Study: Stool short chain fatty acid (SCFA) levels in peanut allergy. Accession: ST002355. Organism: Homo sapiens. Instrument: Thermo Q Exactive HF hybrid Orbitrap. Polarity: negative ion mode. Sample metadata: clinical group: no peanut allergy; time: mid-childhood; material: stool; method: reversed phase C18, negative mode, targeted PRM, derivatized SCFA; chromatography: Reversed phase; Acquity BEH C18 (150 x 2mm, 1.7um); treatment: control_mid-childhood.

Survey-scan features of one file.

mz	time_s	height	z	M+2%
224.8822	346	1.6e4	-	-
356.9233	346	1.3e4	-	-
273.9829	346	1.3e4	-	-
272.8893	346	1.1e4	-	-
215.0087	347	3.0e4	-	-
222.8851	347	2.7e4	-	-
199.9387	347	1.9e4	-	-
210.9362	347	1.7e4	-	-
174.9146	347	1.6e4	-	-
282.9359	347	1.6e4	-	-
186.1125	347	1.4e4	-	-
207.9178	347	1.3e4	-	-
179.9016	347	1.2e4	-	-
185.0057	347	1.2e4	-	-
230.8992	347	2.9e4	-	-
246.9645	347	2.6e4	-	-
321.9032	347	1.3e4	-	-
209.9345	347	1.2e4	-	-
159.8926	347	1.1e4	-	-
218.9694	347	1.1e4	-	-
237.8969	347	1.0e4	-	-
283.9129	347	1.9e4	-	-
307.8897	347	1.2e4	-	-
191.1073	348	1.8e4	-	-
316.8739	348	1.4e4	-	-
238.8892	348	1.0e4	-	-
384.8619	348	1.0e4	-	-
337.8884	348	9.6e3	-	-
235.8618	348	8.8e3	-	-
342.9469	348	1.3e4	-	-
325.9057	348	1.4e4	-	-
437.8477	348	1.2e4	-	-
363.8689	348	1.1e4	-	-
176.8161	348	1.1e4	-	-
384.8930	348	9.8e3	-	-
345.8634	348	9.6e3	-	-
226.8999	348	8.8e3	-	-
367.9058	348	7.8e3	-	-
160.9142	348	2.1e4	-	-
401.1701	348	2.1e4	-	-
